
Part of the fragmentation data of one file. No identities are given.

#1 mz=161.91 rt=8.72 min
strong (>30%): 115.92
medium (5-30%): 161.91
weak (<5%): 61.99

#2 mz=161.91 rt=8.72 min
strong (>30%): 115.92
medium (5-30%): 161.91

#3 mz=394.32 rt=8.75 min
strong (>30%): 251.18 376.31 394.32
medium (5-30%): 69.07 209.13 249.16 361.29

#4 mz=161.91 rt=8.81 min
strong (>30%): 115.92
medium (5-30%): 161.91
weak (<5%): 61.99

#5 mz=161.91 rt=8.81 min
strong (>30%): 115.92
medium (5-30%): 61.99 161.91
weak (<5%): 157.86

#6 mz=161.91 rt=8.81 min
strong (>30%): 115.92
medium (5-30%): 61.99 161.91

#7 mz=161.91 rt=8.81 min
strong (>30%): 115.92
medium (5-30%): 100.93 161.91
weak (<5%): 61.99 157.86

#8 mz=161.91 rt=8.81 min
strong (>30%): 115.92
medium (5-30%): 161.91
weak (<5%): 61.99

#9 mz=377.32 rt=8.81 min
strong (>30%): 377.32
medium (5-30%): 57.07 69.07 81.07 83.09 125.13 157.10 159.12 251.18 253.20 293.23

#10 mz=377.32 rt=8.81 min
strong (>30%): 377.32
medium (5-30%): 57.07 69.07 81.07 83.09 125.13 157.10 251.18 253.20 293.23
weak (<5%): 159.12

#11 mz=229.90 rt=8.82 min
strong (>30%): 115.92 144.92
medium (5-30%): 217.90
weak (<5%): 61.99 116.93

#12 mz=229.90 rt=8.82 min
strong (>30%): 115.92 144.92
medium (5-30%): 217.90
weak (<5%): 61.99 116.93

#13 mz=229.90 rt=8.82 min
strong (>30%): 115.92 144.92
medium (5-30%): 217.90
weak (<5%): 61.99 116.93

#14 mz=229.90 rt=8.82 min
strong (>30%): 115.92 144.92
medium (5-30%): 217.90
weak (<5%): 61.99 116.93

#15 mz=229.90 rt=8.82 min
strong (>30%): 115.92 144.92
medium (5-30%): 61.99 217.90
weak (<5%): 116.93

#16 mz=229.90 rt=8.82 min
strong (>30%): 115.92 144.92
medium (5-30%): 217.90

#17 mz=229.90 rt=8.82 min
strong (>30%): 115.92 144.92
medium (5-30%): 217.90

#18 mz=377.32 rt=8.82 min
strong (>30%): 69.07 377.32
medium (5-30%): 57.07 81.07 83.09 125.13 157.10 159.12 251.18 253.20 293.23

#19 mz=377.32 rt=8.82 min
strong (>30%): 69.07 377.32
medium (5-30%): 57.07 81.07 83.09 125.13 157.10 251.18 253.20 293.23
weak (<5%): 159.12

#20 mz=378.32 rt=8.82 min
strong (>30%): 101.07 110.02 111.02 144.98 182.99 352.34
medium (5-30%): 98.51 112.02 136.02 139.00 139.99 146.98 154.99 172.96 184.99 205.02 353.34 378.32

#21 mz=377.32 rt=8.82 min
strong (>30%): 377.32
medium (5-30%): 57.07 69.07 81.07 83.09 125.13 157.10 159.12 251.18 253.19 293.23

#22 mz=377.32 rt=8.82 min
strong (>30%): 377.32
medium (5-30%): 69.07 83.09 125.13 157.10 251.18 253.19 293.23
weak (<5%): 57.07 81.07 159.12

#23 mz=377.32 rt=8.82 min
strong (>30%): 377.32
medium (5-30%): 69.07 81.07 83.09 157.10 251.18 253.20 293.23
weak (<5%): 57.07 125.13 159.12

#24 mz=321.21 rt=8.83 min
strong (>30%): 321.21

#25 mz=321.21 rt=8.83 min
strong (>30%): 321.21
medium (5-30%): 96.96 320.98
weak (<5%): 254.99

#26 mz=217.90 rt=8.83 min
strong (>30%): 115.92 132.92
medium (5-30%): 159.86 217.90

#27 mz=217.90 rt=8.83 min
strong (>30%): 132.92
medium (5-30%): 115.92 159.86 171.89 217.90

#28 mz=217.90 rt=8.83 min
strong (>30%): 115.92 132.92
medium (5-30%): 159.86 217.90

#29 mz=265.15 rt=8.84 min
strong (>30%): 265.15
medium (5-30%): 96.96 264.97

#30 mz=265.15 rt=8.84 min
strong (>30%): 265.15
medium (5-30%): 96.96 264.97

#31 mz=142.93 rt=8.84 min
strong (>30%): 113.93
medium (5-30%): 93.00

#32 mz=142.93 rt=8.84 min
strong (>30%): 113.93
medium (5-30%): 93.00

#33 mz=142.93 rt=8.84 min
strong (>30%): 113.93
medium (5-30%): 93.00 142.99

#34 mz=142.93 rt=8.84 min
strong (>30%): 113.93
medium (5-30%): 93.00 142.99

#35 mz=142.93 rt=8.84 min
strong (>30%): 93.00 113.93
medium (5-30%): 142.99

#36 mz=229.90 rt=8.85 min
strong (>30%): 115.92 144.92
medium (5-30%): 217.90
weak (<5%): 61.99 116.93 132.92 200.85

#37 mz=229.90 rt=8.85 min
strong (>30%): 115.92 144.92
medium (5-30%): 217.90
weak (<5%): 61.99 116.93

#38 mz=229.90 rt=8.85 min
strong (>30%): 115.92 144.92
medium (5-30%): 217.90
weak (<5%): 61.99 116.93 132.92

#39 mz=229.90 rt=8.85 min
strong (>30%): 115.92 144.92
medium (5-30%): 217.90
weak (<5%): 61.99 116.93

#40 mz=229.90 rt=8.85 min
strong (>30%): 115.92 144.92
medium (5-30%): 61.99 217.90
weak (<5%): 103.98 116.93 144.99

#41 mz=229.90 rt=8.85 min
strong (>30%): 115.92 144.92
medium (5-30%): 217.90
weak (<5%): 116.93

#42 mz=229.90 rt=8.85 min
strong (>30%): 115.92 144.92
medium (5-30%): 217.90

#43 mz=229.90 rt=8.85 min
strong (>30%): 115.92 144.92
medium (5-30%): 217.90

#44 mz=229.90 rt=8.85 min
strong (>30%): 115.92 144.92

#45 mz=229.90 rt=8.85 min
strong (>30%): 115.92 144.92

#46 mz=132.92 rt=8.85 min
strong (>30%): 115.92 132.87 132.90
medium (5-30%): 132.92

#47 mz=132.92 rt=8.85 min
strong (>30%): 115.92
medium (5-30%): 132.87 132.90 132.92

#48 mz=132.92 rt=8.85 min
strong (>30%): 115.92 132.87
medium (5-30%): 132.90 132.92

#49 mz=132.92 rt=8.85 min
strong (>30%): 115.92 132.87
medium (5-30%): 132.90 132.92

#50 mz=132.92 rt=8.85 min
strong (>30%): 115.92 132.87
medium (5-30%): 132.90 132.92

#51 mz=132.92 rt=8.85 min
strong (>30%): 115.92 132.87
medium (5-30%): 132.90 132.92

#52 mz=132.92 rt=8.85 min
strong (>30%): 115.92 132.87
medium (5-30%): 132.90 132.92

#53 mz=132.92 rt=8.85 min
strong (>30%): 115.92 132.87 132.90
medium (5-30%): 132.92

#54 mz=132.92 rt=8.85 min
strong (>30%): 115.92 132.87
medium (5-30%): 132.90 132.92

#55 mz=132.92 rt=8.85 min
strong (>30%): 115.92 132.87
medium (5-30%): 132.90 132.92

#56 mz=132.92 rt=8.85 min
strong (>30%): 115.92
medium (5-30%): 132.87 132.90 132.92

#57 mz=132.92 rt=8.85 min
strong (>30%): 115.92 132.87 132.90
medium (5-30%): 132.92

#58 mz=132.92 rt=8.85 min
strong (>30%): 115.92 132.87
medium (5-30%): 132.90 132.92

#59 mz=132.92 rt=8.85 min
strong (>30%): 115.92 132.87 132.90
medium (5-30%): 132.92

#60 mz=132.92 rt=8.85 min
strong (>30%): 115.92 132.87
medium (5-30%): 132.90 132.92

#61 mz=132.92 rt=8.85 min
strong (>30%): 115.92 132.87
medium (5-30%): 132.90 132.92

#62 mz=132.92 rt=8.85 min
strong (>30%): 115.92 132.87
medium (5-30%): 132.90 132.92

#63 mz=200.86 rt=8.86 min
strong (>30%): 200.86
medium (5-30%): 198.86

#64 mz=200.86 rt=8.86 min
strong (>30%): 99.93 200.86
medium (5-30%): 116.92
weak (<5%): 115.92 201.00

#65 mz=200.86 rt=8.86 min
strong (>30%): 99.93 200.86
medium (5-30%): 115.92 116.92 201.00
weak (<5%): 180.99

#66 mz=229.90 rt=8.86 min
strong (>30%): 115.92 144.92
medium (5-30%): 217.90
weak (<5%): 116.93

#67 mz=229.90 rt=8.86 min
strong (>30%): 115.92 144.92
medium (5-30%): 217.90
weak (<5%): 61.99 116.93

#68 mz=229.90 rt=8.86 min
strong (>30%): 115.92 144.92
medium (5-30%): 217.90
weak (<5%): 61.99 116.93

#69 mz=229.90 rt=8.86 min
strong (>30%): 115.92 144.92
medium (5-30%): 217.90
weak (<5%): 61.99 116.93

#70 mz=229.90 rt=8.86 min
strong (>30%): 115.92 144.92
medium (5-30%): 217.90
weak (<5%): 61.99

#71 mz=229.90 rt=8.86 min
strong (>30%): 115.92 144.92
medium (5-30%): 217.90
weak (<5%): 116.93

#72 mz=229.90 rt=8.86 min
strong (>30%): 115.92 144.92
medium (5-30%): 217.90

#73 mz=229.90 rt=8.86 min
strong (>30%): 115.92 144.92

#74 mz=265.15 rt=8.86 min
strong (>30%): 200.86 229.90
medium (5-30%): 201.86 226.91 228.90 230.90 265.15
weak (<5%): 198.86 227.91
